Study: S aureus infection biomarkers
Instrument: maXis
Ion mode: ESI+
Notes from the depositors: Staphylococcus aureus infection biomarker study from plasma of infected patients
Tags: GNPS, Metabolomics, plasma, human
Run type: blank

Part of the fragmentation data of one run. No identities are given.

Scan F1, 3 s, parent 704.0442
S (50-100%):
644.013
M (15-50%):
645.014
W (0-15%):
80.950 / 140.067 / 267.909 / 481.519 / 602.018 / 643.926

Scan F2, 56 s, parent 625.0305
S (50-100%):
622.030
M (15-50%):
540.006 / 623.032
W (0-15%):
393.967 / 455.988 / 475.991 / 477.990 / 541.007 / 558.016

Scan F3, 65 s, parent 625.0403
S (50-100%):
622.029
M (15-50%):
540.006 / 623.032
W (0-15%):
393.971 / 413.977 / 455.986 / 475.993 / 477.989 / 541.009 / 558.015

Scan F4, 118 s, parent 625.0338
S (50-100%):
622.028
M (15-50%):
540.005 / 623.031
W (0-15%):
331.955 / 393.969 / 455.986 / 475.993 / 477.989 / 541.009 / 558.015

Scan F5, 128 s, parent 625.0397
S (50-100%):
622.029
M (15-50%):
540.007 / 623.032
W (0-15%):
393.967 / 455.986 / 475.992 / 477.991 / 541.008 / 558.012

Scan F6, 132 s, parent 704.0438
S (50-100%):
644.009
W (0-15%):
601.898 / 643.905 / 643.941 / 645.021

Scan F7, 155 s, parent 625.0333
S (50-100%):
622.028
M (15-50%):
540.008 / 623.033
W (0-15%):
393.969 / 455.989 / 475.994 / 477.990 / 541.006 / 558.016

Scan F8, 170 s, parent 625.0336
S (50-100%):
622.028
M (15-50%):
623.032
W (0-15%):
393.972 / 413.974 / 455.987 / 475.990 / 477.989 / 540.005 / 541.009 / 558.018

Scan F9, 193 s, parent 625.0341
S (50-100%):
622.030
M (15-50%):
540.007 / 623.033
W (0-15%):
393.972 / 413.971 / 455.990 / 475.992 / 477.991 / 541.010 / 558.017

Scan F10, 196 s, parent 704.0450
S (50-100%):
644.012
M (15-50%):
645.028
W (0-15%):
247.051 / 602.018 / 623.033 / 643.911 / 644.967 / 685.987

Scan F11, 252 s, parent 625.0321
S (50-100%):
622.029
M (15-50%):
540.006 / 623.031
W (0-15%):
393.967 / 413.976 / 455.991 / 475.994 / 477.987 / 541.009 / 558.018

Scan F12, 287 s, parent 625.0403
S (50-100%):
622.029
M (15-50%):
540.006 / 623.031
W (0-15%):
393.970 / 455.983 / 475.995 / 477.988 / 541.005 / 558.015

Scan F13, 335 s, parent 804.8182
S (50-100%):
184.071
M (15-50%):
187.104
W (0-15%):
98.978 / 104.106 / 110.072 / 120.081 / 129.097 / 185.076 / 233.158 / 357.209

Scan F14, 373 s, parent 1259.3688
S (50-100%):
416.214
M (15-50%):
120.077 / 136.075 / 248.123 / 416.174
W (0-15%):
147.077 / 230.114 / 417.223 / 440.216 / 544.278

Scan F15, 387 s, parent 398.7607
S (50-100%):
337.204
M (15-50%):
163.015 / 319.193 / 338.205
W (0-15%):
86.097 / 124.996 / 133.968 / 184.074 / 331.213 / 355.214

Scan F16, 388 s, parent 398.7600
S (50-100%):
337.206
M (15-50%):
163.015 / 184.072 / 319.194 / 331.207 / 338.208
W (0-15%):
133.972 / 198.962 / 320.208 / 379.313

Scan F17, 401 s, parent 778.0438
S (50-100%):
146.981 / 184.073 / 575.503 / 597.487 / 721.480
M (15-50%):
502.329 / 598.489
W (0-15%):
478.326 / 722.462 / 722.495

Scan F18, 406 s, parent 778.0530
S (50-100%):
146.981 / 184.071 / 597.487
M (15-50%):
478.326 / 502.329 / 575.500 / 721.477
W (0-15%):
597.392 / 598.491 / 722.490

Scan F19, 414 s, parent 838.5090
S (50-100%):
184.073
M (15-50%):
146.982 / 597.485 / 721.480 / 780.556
W (0-15%):
185.074 / 502.334 / 575.512 / 598.487 / 781.557

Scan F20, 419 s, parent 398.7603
S (50-100%):
337.204
M (15-50%):
163.015 / 184.069 / 319.191 / 338.207
W (0-15%):
86.099 / 181.025 / 313.203 / 339.207 / 355.213

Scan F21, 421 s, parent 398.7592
S (50-100%):
337.202
M (15-50%):
163.012 / 184.071 / 319.194
W (0-15%):
124.998 / 181.024 / 216.982 / 331.213 / 338.207 / 355.217

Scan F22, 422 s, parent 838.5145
S (50-100%):
184.073
M (15-50%):
146.981 / 502.323 / 721.482 / 780.549 / 781.551
W (0-15%):
185.070 / 478.341 / 575.499 / 597.488

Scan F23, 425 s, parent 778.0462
S (50-100%):
146.981 / 184.073 / 597.485
M (15-50%):
478.325 / 502.328 / 575.497 / 598.491 / 721.477 / 722.483
W (0-15%):
576.500

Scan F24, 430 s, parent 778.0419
S (50-100%):
146.981 / 184.072 / 597.486 / 721.474
M (15-50%):
478.327 / 502.329 / 575.503 / 598.484 / 722.483
W (0-15%):
576.503

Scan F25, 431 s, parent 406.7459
S (50-100%):
184.071
M (15-50%):
163.012 / 262.256
W (0-15%):
124.998 / 174.988 / 188.990 / 264.269 / 333.142 / 334.168 / 335.167

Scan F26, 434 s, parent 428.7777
S (50-100%):
311.291
M (15-50%):
312.287 / 337.198
W (0-15%):
86.099 / 124.996 / 184.070 / 185.010 / 338.202 / 389.075 / 419.258

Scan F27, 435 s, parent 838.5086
S (50-100%):
184.072
M (15-50%):
780.555
W (0-15%):
146.981 / 185.074 / 478.330 / 502.324 / 575.501 / 597.488 / 721.472 / 781.544

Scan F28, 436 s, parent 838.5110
S (50-100%):
184.073
M (15-50%):
146.979 / 780.549
W (0-15%):
185.074 / 478.321 / 502.322 / 575.496 / 597.493 / 721.488 / 781.552

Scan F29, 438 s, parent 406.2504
S (50-100%):
184.074
M (15-50%):
334.165
W (0-15%):
86.098 / 125.002 / 140.987 / 163.014 / 185.074 / 262.247 / 333.156 / 335.166

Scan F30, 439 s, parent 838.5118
S (50-100%):
184.072
M (15-50%):
146.982 / 780.553
W (0-15%):
185.078 / 478.334 / 575.494 / 597.476 / 721.489 / 722.479 / 781.554

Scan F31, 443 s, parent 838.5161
S (50-100%):
184.073
M (15-50%):
780.551
W (0-15%):
146.989 / 185.077 / 186.083 / 262.054 / 575.492 / 597.494 / 721.474 / 781.551

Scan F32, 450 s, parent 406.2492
S (50-100%):
184.072
M (15-50%):
125.000 / 163.015 / 174.988 / 189.005 / 262.252 / 264.268
W (0-15%):
142.998 / 239.059 / 335.163

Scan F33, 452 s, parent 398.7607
S (50-100%):
337.204
M (15-50%):
163.013 / 184.072 / 319.192 / 338.207
W (0-15%):
124.997 / 216.975 / 320.193 / 331.214 / 339.216

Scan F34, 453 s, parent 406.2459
S (50-100%):
184.072
M (15-50%):
124.998 / 163.016 / 189.005 / 334.163
W (0-15%):
86.096 / 174.986 / 185.011 / 262.249 / 264.266

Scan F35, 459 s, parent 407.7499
S (50-100%):
184.073
M (15-50%):
125.000 / 163.016 / 174.991 / 189.004 / 262.252
W (0-15%):
187.010 / 190.998 / 334.170 / 335.165

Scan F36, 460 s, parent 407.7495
S (50-100%):
184.073
M (15-50%):
124.998 / 163.015 / 189.004
W (0-15%):
174.989 / 185.076 / 262.252 / 264.268 / 334.160 / 334.179

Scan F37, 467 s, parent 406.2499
S (50-100%):
184.073
M (15-50%):
163.014 / 181.024 / 185.013 / 189.002 / 262.245 / 264.265 / 334.166
W (0-15%):
86.097 / 124.999

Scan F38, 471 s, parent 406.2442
S (50-100%):
184.071
M (15-50%):
86.097 / 124.996 / 163.015 / 174.990 / 189.004 / 262.253
W (0-15%):
264.274 / 334.164 / 335.168

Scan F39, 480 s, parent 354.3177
S (50-100%):
184.072
M (15-50%):
124.999 / 264.267
W (0-15%):
86.094 / 104.102 / 186.077 / 256.264 / 265.271

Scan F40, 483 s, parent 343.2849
S (50-100%):
184.074
M (15-50%):
264.266
W (0-15%):
86.094 / 104.102 / 121.025 / 125.001 / 185.073 / 264.227

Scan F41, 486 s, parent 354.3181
S (50-100%):
184.072
M (15-50%):
264.268
W (0-15%):
82.066 / 86.096 / 98.985 / 124.999 / 185.075 / 265.273

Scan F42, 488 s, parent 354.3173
S (50-100%):
184.072 / 264.267
M (15-50%):
124.997
W (0-15%):
185.076 / 265.271 / 266.274

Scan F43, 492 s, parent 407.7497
S (50-100%):
184.073
M (15-50%):
163.015 / 170.994 / 185.076 / 189.009 / 262.251 / 334.166
W (0-15%):
167.006 / 174.988 / 185.010

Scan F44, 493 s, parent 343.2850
S (50-100%):
184.072 / 264.267
M (15-50%):
124.998
W (0-15%):
82.065 / 86.095 / 94.056 / 95.083 / 185.081 / 256.261 / 265.269

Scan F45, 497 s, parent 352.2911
S (50-100%):
184.072 / 264.267
M (15-50%):
124.999
W (0-15%):
86.096 / 185.075 / 265.270

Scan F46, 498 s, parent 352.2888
S (50-100%):
184.072 / 264.266
M (15-50%):
124.998
W (0-15%):
86.096 / 185.077 / 265.272

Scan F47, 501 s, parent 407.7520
S (50-100%):
184.074
M (15-50%):
124.996 / 185.007 / 262.251
W (0-15%):
163.013 / 167.003 / 181.031 / 203.017 / 205.014 / 264.269

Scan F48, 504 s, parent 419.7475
S (50-100%):
184.073
M (15-50%):
125.001 / 163.014 / 169.014 / 189.003 / 223.023
W (0-15%):
140.981 / 155.001 / 174.989 / 203.018

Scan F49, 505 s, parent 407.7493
S (50-100%):
184.073
M (15-50%):
124.998 / 163.014 / 174.991 / 189.004 / 264.264
W (0-15%):
86.099 / 185.013 / 198.983 / 262.257

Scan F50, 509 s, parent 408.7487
S (50-100%):
184.072
M (15-50%):
124.997 / 163.016
W (0-15%):
174.984 / 181.024 / 185.074 / 189.006 / 191.001 / 262.247 / 343.193

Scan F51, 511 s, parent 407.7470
S (50-100%):
184.074
M (15-50%):
163.015 / 262.253
W (0-15%):
124.997 / 159.008 / 185.009 / 185.073 / 189.008 / 264.267 / 334.177

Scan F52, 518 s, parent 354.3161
S (50-100%):
184.072
M (15-50%):
124.997 / 264.268
W (0-15%):
86.095 / 98.982 / 185.073 / 236.232

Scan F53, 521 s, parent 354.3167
S (50-100%):
184.073
M (15-50%):
264.270 / 265.271
W (0-15%):
75.024 / 86.097 / 117.069 / 125.000 / 185.074 / 236.240 / 262.250

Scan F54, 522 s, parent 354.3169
S (50-100%):
184.073
M (15-50%):
125.000 / 264.267
W (0-15%):
98.984 / 145.097 / 184.032 / 185.073 / 186.072 / 256.271 / 265.271

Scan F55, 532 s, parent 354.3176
S (50-100%):
184.072
W (0-15%):
98.983 / 125.001 / 185.074 / 186.069 / 262.248 / 264.264 / 265.268

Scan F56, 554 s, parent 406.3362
S (50-100%):
184.073
M (15-50%):
124.999 / 262.251
W (0-15%):
109.101 / 163.011 / 185.077 / 209.075 / 263.260 / 264.269 / 265.272

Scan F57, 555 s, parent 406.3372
S (50-100%):
184.071
M (15-50%):
262.255
W (0-15%):
86.094 / 124.997 / 163.014 / 184.028 / 185.069 / 263.252 / 264.266 / 265.280

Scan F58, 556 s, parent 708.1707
S (50-100%):
184.072 / 708.171
M (15-50%):
357.066
W (0-15%):
223.064 / 300.061 / 301.060 / 356.068 / 358.064 / 360.027 / 361.025

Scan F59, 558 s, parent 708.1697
S (50-100%):
184.072
M (15-50%):
708.172
W (0-15%):
185.075 / 186.079 / 223.062 / 300.057 / 356.069 / 357.064 / 358.069 / 359.028

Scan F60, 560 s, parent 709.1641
S (50-100%):
184.071 / 707.170
W (0-15%):
184.037 / 185.076 / 186.077 / 224.057 / 239.098 / 357.072 / 360.017 / 706.555

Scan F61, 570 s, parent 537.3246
S (50-100%):
253.042 / 309.104 / 365.165
M (15-50%):
282.275 / 366.168
W (0-15%):
254.046 / 281.296 / 310.108 / 421.227 / 499.275

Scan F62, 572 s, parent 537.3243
S (50-100%):
282.281 / 309.105 / 365.165
M (15-50%):
253.040 / 283.279 / 299.305
W (0-15%):
254.041 / 282.242 / 284.293 / 366.174

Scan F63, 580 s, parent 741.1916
S (50-100%):
299.061 / 359.028
M (15-50%):
149.043 / 167.055 / 225.042 / 239.094 / 281.051 / 300.062 / 344.976 / 415.035

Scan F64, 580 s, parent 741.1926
S (50-100%):
299.059 / 359.026
M (15-50%):
149.044 / 167.054 / 225.042 / 239.094 / 281.050 / 300.060 / 344.975 / 415.034

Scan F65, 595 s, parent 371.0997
S (50-100%):
285.008
M (15-50%):
266.996 / 268.976 / 283.033 / 286.008 / 287.009 / 299.061 / 300.060 / 303.017
W (0-15%):
167.054

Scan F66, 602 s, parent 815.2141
S (50-100%):
184.071 / 239.093 / 299.059 / 355.068
M (15-50%):
167.053 / 225.042 / 285.007 / 356.068 / 359.025 / 415.035

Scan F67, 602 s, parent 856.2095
S (50-100%):
856.207
M (15-50%):
299.062 / 355.068 / 356.070 / 357.067 / 358.067
W (0-15%):
300.059 / 301.061 / 361.023 / 373.098

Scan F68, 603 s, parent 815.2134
S (50-100%):
184.072 / 239.094 / 299.061 / 355.069
M (15-50%):
167.055 / 225.042 / 285.009 / 300.062 / 356.069 / 359.027

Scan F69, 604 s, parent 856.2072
S (50-100%):
355.069 / 357.070 / 856.207
M (15-50%):
299.063 / 300.063 / 301.061 / 356.068 / 358.066 / 361.028
W (0-15%):
359.030

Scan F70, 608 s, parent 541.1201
S (50-100%):
541.121
W (0-15%):
149.048 / 167.057 / 241.090 / 282.277 / 283.279 / 299.060 / 300.063 / 301.062 / 346.968

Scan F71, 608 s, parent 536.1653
S (50-100%):
299.062
M (15-50%):
167.055 / 282.277 / 300.062 / 344.977
W (0-15%):
239.097 / 281.051 / 301.057 / 359.026 / 415.034

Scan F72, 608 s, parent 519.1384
S (50-100%):
167.054 / 299.060
M (15-50%):
281.050 / 300.062 / 344.976
W (0-15%):
149.045 / 225.043 / 239.092 / 283.030 / 301.057

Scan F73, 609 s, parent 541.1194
S (50-100%):
541.119
W (0-15%):
149.044 / 167.055 / 168.054 / 169.049 / 282.277 / 283.281 / 299.064 / 300.063 / 301.059

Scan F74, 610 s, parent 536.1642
S (50-100%):
299.060
M (15-50%):
167.055 / 282.279 / 300.061 / 344.975
W (0-15%):
149.044 / 239.094 / 281.050 / 359.025 / 415.039

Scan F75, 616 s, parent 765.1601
S (50-100%):
184.073 / 765.159
M (15-50%):
185.075 / 223.063 / 225.060 / 299.063 / 357.067
W (0-15%):
224.059 / 301.059 / 356.065

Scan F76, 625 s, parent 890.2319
S (50-100%):
239.093 / 299.062 / 355.068 / 359.026
M (15-50%):
167.052 / 221.081 / 225.043 / 285.007 / 360.027 / 429.090

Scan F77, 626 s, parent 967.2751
S (50-100%):
355.068 / 359.027
M (15-50%):
167.056 / 239.093 / 285.008 / 299.059 / 356.069 / 360.022 / 371.101 / 429.087

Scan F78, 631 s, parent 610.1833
S (50-100%):
239.094 / 285.008 / 299.061 / 355.068
M (15-50%):
167.055 / 240.096 / 300.061 / 356.069 / 357.066 / 418.993

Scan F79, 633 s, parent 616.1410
S (50-100%):
616.139
M (15-50%):
239.094 / 241.090 / 285.006 / 287.006 / 299.060 / 301.059 / 356.070 / 357.066 / 358.067

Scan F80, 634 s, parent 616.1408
S (50-100%):
616.141
M (15-50%):
167.054 / 239.095 / 240.094 / 287.007 / 301.058 / 356.071 / 357.069 / 358.067 / 359.064

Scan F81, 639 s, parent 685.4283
S (50-100%):
685.434
W (0-15%):
357.053

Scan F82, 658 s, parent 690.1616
S (50-100%):
361.027 / 690.163
M (15-50%):
167.052 / 225.042 / 239.095 / 241.099 / 357.067 / 359.028 / 362.027 / 363.021

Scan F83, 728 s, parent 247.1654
S (50-100%):
124.085
M (15-50%):
107.060 / 148.088
W (0-15%):
83.064 / 108.062 / 108.076 / 125.088 / 149.087 / 165.108 / 166.115

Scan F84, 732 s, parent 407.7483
S (50-100%):
163.014 / 184.072 / 189.003
M (15-50%):
124.999 / 174.990 / 181.025 / 185.011 / 190.999 / 203.021 / 335.165

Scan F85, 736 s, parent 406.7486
S (50-100%):
163.015 / 335.168
M (15-50%):
124.999 / 184.071 / 189.007 / 331.136 / 333.152 / 336.167 / 351.159 / 353.181

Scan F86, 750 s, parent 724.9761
S (50-100%):
701.960
M (15-50%):
582.014 / 681.955 / 683.949 / 702.961 / 703.963
W (0-15%):
602.021 / 685.955 / 711.954 / 724.974

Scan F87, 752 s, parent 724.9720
S (50-100%):
701.960
M (15-50%):
582.012 / 681.951 / 683.944 / 703.955 / 711.952
W (0-15%):
622.024 / 637.938 / 661.947 / 702.953
